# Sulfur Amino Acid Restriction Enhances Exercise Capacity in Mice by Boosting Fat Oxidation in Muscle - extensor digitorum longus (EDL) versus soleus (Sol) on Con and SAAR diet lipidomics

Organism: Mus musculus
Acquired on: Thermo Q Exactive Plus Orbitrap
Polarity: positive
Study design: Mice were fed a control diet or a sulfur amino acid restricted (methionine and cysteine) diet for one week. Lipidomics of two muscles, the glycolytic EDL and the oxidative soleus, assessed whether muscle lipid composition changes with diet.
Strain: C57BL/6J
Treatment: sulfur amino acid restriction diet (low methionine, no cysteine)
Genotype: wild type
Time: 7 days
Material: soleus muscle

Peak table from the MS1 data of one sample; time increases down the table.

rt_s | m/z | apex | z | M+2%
597 | 790.558 | 8.3e5 | 1 | -
597 | 550.519 | 4.8e5 | - | -
597 | 345.278 | 4.5e5 | - | -
598 | 739.702 | 3.2e6 | 1 | 11
598 | 527.402 | 3.9e5 | 2 | -
600 | 754.738 | 2.4e6 | 1 | 12
600 | 365.340 | 2.0e6 | 1 | -
600 | 782.771 | 1.4e6 | 1 | 17
600 | 806.553 | 8.1e5 | 1 | -
600 | 798.764 | 6.0e5 | 1 | -
600 | 347.195 | 5.7e5 | - | -
600 | 763.702 | 5.4e5 | 1 | -
600 | 826.759 | 5.3e5 | 1 | -
600 | 840.775 | 4.6e5 | 1 | -
600 | 357.299 | 4.5e5 | - | -
600 | 770.733 | 4.0e5 | 1 | -
600 | 742.566 | 3.2e5 | 1 | -
601 | 349.309 | 1.0e6 | - | -
601 | 777.717 | 9.6e5 | 1 | -
601 | 726.706 | 6.5e5 | 1 | -
601 | 663.639 | 4.9e5 | - | -
601 | 647.568 | 4.2e5 | 1 | -
601 | 429.180 | 3.5e5 | - | -
603 | 625.586 | 1.0e6 | 1 | -
603 | 476.394 | 4.0e5 | - | -
603 | 410.398 | 3.2e5 | - | -
604 | 283.205 | 1.1e6 | 1 | -
604 | 732.660 | 7.1e5 | 1 | -
604 | 854.553 | 6.9e5 | 1 | 19
604 | 760.691 | 6.7e5 | 1 | -
604 | 701.026 | 5.4e5 | 1 | -
604 | 422.383 | 4.4e5 | - | -
604 | 297.221 | 4.2e5 | - | -
604 | 811.701 | 3.7e5 | 1 | -
604 | 874.759 | 3.6e5 | 1 | -
604 | 505.389 | 3.5e5 | - | -
604 | 992.744 | 3.2e5 | - | -
605 | 683.607 | 3.1e6 | 1 | 11
605 | 665.596 | 3.1e6 | 1 | 12
605 | 818.733 | 2.4e6 | 1 | 14
605 | 783.670 | 2.3e6 | 1 | 16
605 | 790.701 | 1.7e6 | 1 | 15
605 | 319.262 | 1.7e6 | 1 | -
605 | 384.325 | 1.6e6 | 1 | -
605 | 718.644 | 1.6e6 | 1 | 12
605 | 797.686 | 1.6e6 | 1 | -
605 | 739.573 | 1.4e6 | 1 | -
605 | 846.728 | 1.2e6 | 1 | 16
605 | 406.309 | 1.2e6 | 1 | -
605 | 860.743 | 9.0e5 | 1 | 18
605 | 568.477 | 5.7e5 | 1 | -
605 | 832.712 | 4.9e5 | 1 | -
605 | 834.729 | 4.3e5 | 1 | -
605 | 337.213 | 3.4e5 | - | -
607 | 702.209 | 5.7e5 | 1 | -
607 | 379.392 | 4.8e5 | - | -
607 | 610.487 | 4.6e5 | - | -
607 | 486.451 | 3.5e5 | - | -
608 | 698.542 | 4.8e5 | 1 | -
609 | 552.402 | 2.3e6 | 1 | -
609 | 533.279 | 2.1e6 | 1 | -
609 | 310.154 | 1.7e6 | 1 | -
609 | 948.718 | 7.1e5 | 1 | -
611 | 804.487 | 7.3e5 | 1 | -
611 | 491.399 | 6.8e5 | 1 | -
611 | 790.508 | 6.6e5 | 1 | -
611 | 327.289 | 6.1e5 | 1 | -
611 | 415.354 | 3.5e5 | - | -
611 | 503.399 | 3.5e5 | - | -
612 | 283.262 | 3.2e6 | 1 | -
612 | 325.309 | 2.2e6 | 1 | -
612 | 408.307 | 1.2e6 | 1 | -
612 | 367.356 | 1.1e6 | 1 | -
612 | 463.414 | 1.1e6 | 1 | -
612 | 310.310 | 1.0e6 | 1 | -
612 | 485.430 | 8.8e5 | 1 | -
612 | 838.558 | 8.2e5 | 1 | -
612 | 431.383 | 4.4e5 | - | -
612 | 477.383 | 4.4e5 | - | -
614 | 365.302 | 1.6e6 | 1 | -
614 | 524.452 | 4.3e5 | - | -
614 | 740.484 | 4.2e5 | 1 | -
614 | 473.430 | 3.3e5 | - | -
615 | 904.691 | 7.6e5 | 1 | -
615 | 654.514 | 5.9e5 | 1 | -
616 | 856.532 | 8.5e5 | 1 | -
616 | 558.370 | 5.6e5 | 1 | -
616 | 378.357 | 4.2e5 | - | -
618 | 546.370 | 3.1e6 | 1 | 6
618 | 417.369 | 2.4e6 | 1 | -
618 | 494.492 | 1.7e6 | 1 | -
618 | 560.385 | 1.4e6 | 1 | -
618 | 532.354 | 1.2e6 | 1 | -
618 | 270.278 | 1.2e6 | 1 | -
618 | 440.445 | 1.1e6 | 1 | -
618 | 407.387 | 9.4e5 | 1 | -
618 | 482.492 | 9.0e5 | 1 | -
618 | 468.477 | 7.6e5 | 1 | -
618 | 361.330 | 6.2e5 | - | -
618 | 880.568 | 5.0e5 | - | -
